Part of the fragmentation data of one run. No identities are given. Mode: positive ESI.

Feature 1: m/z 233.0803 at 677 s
```text
- 100.9915 : 9
- 105.0332 : 41
- 107.0402 : 12
- 118.9431 : 9
- 149.9403 : 9
- 151.9055 : 10
- 152.8997 : 8
- 168.9165 : 9
- 172.9475 : 12
- 173.0584 : 16
- 175.9116 : 8
- 180.9385 : 11
- 187.9270 : 9
- 187.9533 : 12
- 187.9954 : 10
- 188.1388 : 11
- 188.9271 : 40
- 191.9375 : 9
- 193.9270 : 15
- 193.9945 : 8
- 197.0091 : 11
- 198.1383 : 11
- 206.9408 : 9
- 209.0649 : 15
- 209.9394 : 10
- 210.9514 : 11
- 211.9415 : 100
- 215.0208 : 15
- 217.9398 : 10
- 218.0674 : 17
- 220.9407 : 15
- 226.9137 : 12
- 228.9112 : 9
- 229.9096 : 10
- 229.9456 : 16
- 233.0782 : 99
```

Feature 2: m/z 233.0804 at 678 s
```text
- 105.0337 : 4
- 131.9769 : 5
- 155.9797 : 7
- 157.9711 : 4
- 164.9890 : 5
- 168.9155 : 4
- 170.9139 : 6
- 173.9956 : 6
- 178.9964 : 7
- 180.9101 : 16
- 180.9381 : 6
- 182.9966 : 5
- 186.0260 : 3
- 186.9162 : 7
- 188.9239 : 28
- 188.9547 : 5
- 190.9648 : 4
- 193.9274 : 5
- 205.9375 : 9
- 209.9436 : 7
- 210.0234 : 4
- 210.9354 : 25
- 211.9395 : 48
- 217.9517 : 5
- 218.0670 : 5
- 228.9099 : 4
- 229.9108 : 4
- 233.0791 : 100
```

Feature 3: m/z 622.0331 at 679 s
```text
- 125.0953 : 5
- 149.0570 : 7
- 186.1229 : 7
- 223.9976 : 5
- 232.8647 : 6
- 243.9440 : 12
- 257.8785 : 6
- 272.8891 : 7
- 281.9534 : 5
- 290.9372 : 7
- 309.9430 : 5
- 310.0169 : 5
- 331.9536 : 6
- 351.9560 : 5
- 352.8655 : 5
- 384.7696 : 6
- 396.0938 : 6
- 413.9670 : 5
- 443.0738 : 5
- 460.7311 : 7
- 478.0251 : 8
- 479.8152 : 5
- 520.7490 : 5
- 554.1716 : 7
- 558.0875 : 5
- 560.6918 : 9
- 566.7416 : 5
- 570.6900 : 7
- 572.7887 : 5
- 576.7037 : 8
- 577.3135 : 5
- 578.8869 : 5
- 580.8607 : 5
- 586.2559 : 6
- 598.5311 : 7
- 622.0307 : 100
```

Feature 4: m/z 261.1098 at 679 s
```text
- 84.9598 : 29
- 97.9681 : 43
- 131.9774 : 70
- 136.9273 : 48
- 162.8975 : 38
- 168.9245 : 30
- 182.8416 : 38
- 184.8949 : 29
- 193.9350 : 82
- 195.9728 : 59
- 198.0233 : 64
- 213.9646 : 41
- 215.0265 : 50
- 218.8746 : 32
- 220.9247 : 39
- 222.9386 : 57
- 233.9246 : 29
- 234.9081 : 64
- 235.9558 : 79
- 237.0096 : 55
- 238.9287 : 89
- 240.9616 : 29
- 252.9191 : 100
- 254.0168 : 39
- 256.9130 : 39
- 256.9385 : 38
- 258.9136 : 48
```

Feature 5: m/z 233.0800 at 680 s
```text
- 105.0335 : 20
- 106.0372 : 4
- 113.0544 : 3
- 134.8907 : 4
- 150.9868 : 3
- 154.9415 : 3
- 161.9725 : 5
- 167.9261 : 3
- 170.9085 : 4
- 184.9305 : 4
- 187.9349 : 3
- 188.9229 : 8
- 191.9356 : 3
- 192.9572 : 3
- 193.9327 : 15
- 198.9822 : 5
- 202.9375 : 5
- 206.9322 : 3
- 206.9628 : 3
- 209.0355 : 8
- 209.0632 : 4
- 209.9491 : 5
- 210.9487 : 5
- 211.9403 : 32
- 215.0261 : 5
- 227.9618 : 5
- 228.9473 : 4
- 229.9077 : 4
- 233.0789 : 100
```

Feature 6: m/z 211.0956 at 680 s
```text
- 77.9886 : 4
- 105.0330 : 48
- 106.0351 : 7
- 149.0598 : 100
- 150.0612 : 11
- 168.9467 : 4
- 179.9168 : 3
- 188.9258 : 13
- 191.9360 : 5
- 193.9262 : 6
- 194.1141 : 4
- 197.9513 : 4
- 204.9279 : 4
- 204.9698 : 4
- 205.9754 : 4
- 206.9904 : 4
```

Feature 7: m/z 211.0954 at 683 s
```text
- 77.0403 : 8
- 83.0482 : 4
- 89.0600 : 4
- 105.0329 : 41
- 131.9704 : 4
- 149.0289 : 4
- 149.0596 : 100
- 150.0625 : 16
- 154.9895 : 3
- 157.0526 : 6
- 160.9077 : 4
- 163.0239 : 6
- 174.1007 : 4
- 175.0955 : 5
- 186.9605 : 3
- 186.9817 : 6
- 193.9253 : 4
- 205.9334 : 6
```

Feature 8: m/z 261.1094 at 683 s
```text
- 77.0426 : 10
- 118.9217 : 11
- 150.9495 : 9
- 154.9431 : 9
- 213.9777 : 6
- 218.1522 : 9
- 219.9318 : 10
- 238.8767 : 8
- 238.9295 : 20
- 240.0185 : 8
- 242.2573 : 11
- 257.9104 : 7
- 261.1060 : 100
```

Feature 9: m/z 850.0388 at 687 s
```text
- 149.0582 : 9
- 164.9566 : 4
- 194.0013 : 5
- 226.9744 : 6
- 227.9256 : 5
- 235.9570 : 6
- 246.9092 : 5
- 275.9432 : 7
- 299.9294 : 6
- 319.9288 : 5
- 320.9120 : 5
- 336.9404 : 5
- 337.1062 : 6
- 339.9360 : 8
- 351.9559 : 6
- 359.9398 : 4
- 409.0013 : 7
- 480.8370 : 6
- 497.0163 : 4
- 583.9620 : 9
- 654.7051 : 6
- 661.8084 : 6
- 675.9880 : 8
- 681.7856 : 6
- 686.8912 : 5
- 693.8706 : 7
- 694.0228 : 7
- 703.7206 : 4
- 746.5928 : 5
- 749.8109 : 4
- 781.4816 : 6
- 807.5445 : 6
- 807.9993 : 100
- 809.0059 : 14
- 816.9970 : 5
- 850.0464 : 22
```

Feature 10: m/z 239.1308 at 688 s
```text
- 79.0497 : 6
- 104.9974 : 6
- 105.0331 : 26
- 129.9375 : 5
- 141.1294 : 5
- 160.9398 : 10
- 163.0751 : 100
- 164.0815 : 15
- 170.9149 : 7
- 178.9501 : 5
- 186.9224 : 4
- 188.9220 : 38
- 190.9119 : 7
- 192.8962 : 11
- 193.9287 : 6
- 205.9370 : 5
- 211.9211 : 5
- 211.9375 : 8
- 212.9457 : 8
- 215.9080 : 6
- 215.9393 : 12
- 216.9158 : 5
- 216.9358 : 5
- 226.9968 : 6
- 233.8874 : 5
- 233.9077 : 11
- 234.9550 : 7
```

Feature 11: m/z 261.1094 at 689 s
```text
- 105.0377 : 6
- 126.1002 : 5
- 157.9798 : 7
- 182.9043 : 6
- 186.9081 : 6
- 195.9754 : 5
- 225.8975 : 7
- 227.1639 : 10
- 228.9315 : 6
- 233.9888 : 5
- 234.0656 : 9
- 236.9397 : 5
- 238.9357 : 5
- 252.1192 : 5
- 261.1124 : 100
```

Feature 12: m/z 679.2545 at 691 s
```text
- 164.0833 : 7
- 243.0990 : 5
- 284.8758 : 6
- 322.8432 : 6
- 326.8816 : 5
- 337.1020 : 45
- 338.1037 : 12
- 363.0446 : 4
- 363.7124 : 5
- 365.1360 : 100
- 366.1131 : 6
- 366.1424 : 22
- 367.4007 : 4
- 368.7801 : 5
- 438.8148 : 7
- 439.2347 : 7
- 463.7282 : 5
- 483.6534 : 6
- 486.9272 : 4
- 488.5978 : 10
- 520.6574 : 5
- 535.3511 : 4
- 564.7252 : 5
- 589.2086 : 7
- 596.7048 : 4
- 597.9425 : 5
- 599.6178 : 6
- 615.7233 : 6
- 620.5855 : 5
- 625.8290 : 8
- 631.6746 : 7
- 633.6342 : 4
- 637.7331 : 4
- 638.0090 : 4
- 652.7588 : 10
```

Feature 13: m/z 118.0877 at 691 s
```text
- 74.9522 : 5
- 76.9329 : 6
- 94.9424 : 8
- 118.0858 : 100
```

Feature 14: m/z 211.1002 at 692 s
```text
- 105.0331 : 43
- 105.0689 : 3
- 106.0368 : 5
- 149.0232 : 3
- 149.0598 : 100
- 150.0602 : 11
- 155.1113 : 3
- 175.0942 : 5
- 188.9231 : 4
```

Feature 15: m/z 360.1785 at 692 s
```text
- 91.0609 : 4
- 105.0341 : 13
- 106.0385 : 4
- 127.1141 : 4
- 163.0749 : 100
- 163.1775 : 3
- 164.0602 : 6
- 164.0807 : 16
- 198.8843 : 4
- 237.8713 : 4
- 239.0004 : 3
- 283.0308 : 3
- 285.8927 : 8
- 297.8746 : 6
- 300.8700 : 6
- 314.8741 : 8
- 332.8848 : 6
```

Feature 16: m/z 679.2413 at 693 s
```text
- 105.0323 : 20
- 152.0964 : 5
- 223.0596 : 6
- 295.8884 : 6
- 296.8589 : 5
- 337.0963 : 40
- 337.1278 : 9
- 338.1320 : 9
- 339.1042 : 8
- 365.1382 : 100
- 366.1119 : 5
- 366.1461 : 20
- 367.1195 : 6
- 368.1387 : 7
- 372.6891 : 4
- 384.7695 : 4
- 415.0617 : 5
- 417.0785 : 5
- 424.7409 : 5
- 432.2458 : 9
- 451.0199 : 5
- 473.8477 : 6
- 500.7523 : 5
- 549.0186 : 5
- 551.5768 : 6
- 608.7460 : 6
- 637.5652 : 11
```

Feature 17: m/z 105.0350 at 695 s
```text
- 77.0382 : 10
- 95.0395 : 4
- 95.0517 : 10
- 105.0339 : 100
```

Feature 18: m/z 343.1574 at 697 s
```text
- 105.0320 : 17
- 163.0746 : 100
- 164.0767 : 11
```

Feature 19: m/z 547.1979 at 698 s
```text
- 105.0380 : 4
- 131.9720 : 4
- 133.9653 : 4
- 233.0768 : 6
- 245.9326 : 7
- 247.9312 : 4
- 278.0148 : 4
- 337.1055 : 100
- 338.1044 : 14
- 356.8502 : 5
- 383.9491 : 4
- 404.8185 : 4
- 412.9091 : 5
- 418.7763 : 3
- 419.0581 : 4
- 435.9964 : 3
- 440.7304 : 4
- 441.7068 : 7
- 451.0479 : 3
- 452.0651 : 3
- 491.3235 : 3
- 499.8563 : 4
- 501.4170 : 4
- 510.7845 : 4
- 526.0010 : 3
- 526.9944 : 20
- 535.3698 : 4
- 535.6172 : 3
```

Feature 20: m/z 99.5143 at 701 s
```text
- 80.9722 : 10
- 87.0041 : 66
- 89.0040 : 13
- 96.0102 : 100
```

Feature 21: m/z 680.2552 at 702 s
```text
- 111.0808 : 4
- 305.9432 : 4
- 337.1060 : 52
- 338.1037 : 15
- 362.9187 : 4
- 365.1332 : 100
- 366.1435 : 13
- 367.1486 : 6
- 368.1406 : 3
- 388.7982 : 4
- 425.7205 : 5
- 440.8484 : 5
- 454.7370 : 4
- 464.7147 : 5
- 474.6665 : 6
- 486.7448 : 5
- 516.6877 : 4
- 525.7675 : 3
- 530.8384 : 4
- 540.7300 : 3
- 577.7892 : 6
- 632.7133 : 5
- 651.8629 : 4
```

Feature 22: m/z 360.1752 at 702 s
```text
- 105.0325 : 16
- 163.0745 : 100
- 164.0782 : 21
- 198.8875 : 4
- 210.8883 : 3
- 212.9795 : 3
- 231.9268 : 3
- 254.1175 : 4
- 261.8939 : 3
- 267.8958 : 10
- 280.1035 : 3
- 314.8764 : 5
- 314.9335 : 5
- 320.8524 : 4
- 323.8770 : 5
- 326.8657 : 4
- 329.9963 : 3
- 330.7733 : 6
- 332.8926 : 3
- 337.3433 : 5
- 339.8116 : 3
- 356.8662 : 3
```

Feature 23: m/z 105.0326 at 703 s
```text
- 77.0390 : 29
- 95.0505 : 12
- 105.0345 : 100
```

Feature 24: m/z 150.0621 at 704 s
```text
- 77.0401 : 12
- 96.0138 : 6
- 99.0052 : 6
- 105.0338 : 98
- 106.0370 : 10
- 110.0144 : 6
- 113.9720 : 9
- 122.0182 : 5
- 123.9671 : 5
- 126.9865 : 6
- 128.0208 : 12
- 139.9830 : 8
- 144.9829 : 13
- 150.0633 : 100
```

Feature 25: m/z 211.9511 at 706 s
```text
- 105.0332 : 32
- 149.0605 : 100
- 150.0627 : 12
```

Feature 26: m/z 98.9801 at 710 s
```text
- 74.9432 : 3
- 87.0051 : 25
- 96.0108 : 29
- 98.9838 : 100
```

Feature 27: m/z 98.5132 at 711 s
```text
- 87.0053 : 93
- 90.9466 : 12
- 96.0092 : 100
- 97.0118 : 39
```

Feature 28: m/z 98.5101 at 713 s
```text
- 87.0052 : 100
- 96.0089 : 48
- 97.0085 : 12
```

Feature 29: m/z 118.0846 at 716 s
```text
- 76.9292 : 6
- 84.0138 : 6
- 118.0843 : 100
```

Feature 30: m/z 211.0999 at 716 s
```text
- 105.0324 : 32
- 106.0356 : 5
- 149.0598 : 100
- 150.0620 : 7
```

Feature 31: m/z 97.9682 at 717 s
```text
- 74.9444 : 21
- 87.0031 : 73
- 96.0082 : 100
- 97.9687 : 53
```

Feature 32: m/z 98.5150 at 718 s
```text
- 86.0096 : 14
- 87.0050 : 100
- 96.0079 : 31
- 97.0090 : 23
```

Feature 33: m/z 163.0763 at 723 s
```text
- 91.0496 : 3
- 98.9611 : 3
- 105.0001 : 4
- 105.0341 : 57
- 106.0191 : 3
- 106.0393 : 4
- 117.9796 : 3
- 118.9666 : 4
- 120.9687 : 4
- 129.9333 : 3
- 137.0185 : 3
- 151.0491 : 4
- 163.0746 : 100
```

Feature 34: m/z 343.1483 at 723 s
```text
- 105.0339 : 48
- 106.0335 : 4
- 163.0762 : 100
- 164.0780 : 18
- 165.0594 : 4
- 300.8770 : 3
- 318.9070 : 3
- 339.3792 : 3
```

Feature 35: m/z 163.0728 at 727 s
```text
- 100.9926 : 4
- 105.0345 : 45
- 117.0545 : 4
- 117.9815 : 7
- 120.0568 : 4
- 133.0137 : 3
- 139.9833 : 3
- 159.9773 : 5
- 163.0755 : 100
```

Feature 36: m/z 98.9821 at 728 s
```text
- 77.9991 : 7
- 87.0043 : 48
- 88.0056 : 6
- 90.9498 : 8
- 96.0086 : 29
- 98.9845 : 100
```

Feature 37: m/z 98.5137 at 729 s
```text
- 76.9594 : 16
- 77.9984 : 20
- 87.0042 : 63
- 96.0099 : 100
- 97.0065 : 15
```

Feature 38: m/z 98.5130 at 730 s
```text
- 82.9985 : 8
- 87.0044 : 89
- 88.0073 : 8
- 95.0119 : 9
- 95.9897 : 8
- 96.0103 : 100
- 97.0089 : 13
```

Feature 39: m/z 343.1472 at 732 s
```text
- 100.9914 : 3
- 105.0322 : 20
- 150.0700 : 5
- 163.0767 : 100
- 164.0794 : 22
- 171.1067 : 4
- 177.0097 : 4
- 257.0117 : 4
- 283.0297 : 3
```

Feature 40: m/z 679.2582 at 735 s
```text
- 140.1169 : 4
- 149.0611 : 5
- 160.1161 : 4
- 163.0755 : 5
- 198.0187 : 3
- 337.1052 : 19
- 338.1037 : 7
- 365.1363 : 100
- 366.1410 : 30
- 367.1146 : 5
- 367.1438 : 9
- 448.9881 : 4
- 614.1949 : 3
- 615.4066 : 4
- 630.9429 : 3
- 654.4996 : 3
```

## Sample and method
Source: Homo sapiens
Acquired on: maXis
Preparation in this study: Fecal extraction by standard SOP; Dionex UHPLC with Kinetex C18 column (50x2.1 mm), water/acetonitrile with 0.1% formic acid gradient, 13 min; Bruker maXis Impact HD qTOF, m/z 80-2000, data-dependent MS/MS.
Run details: material: feces
Project: Danone fermentation study
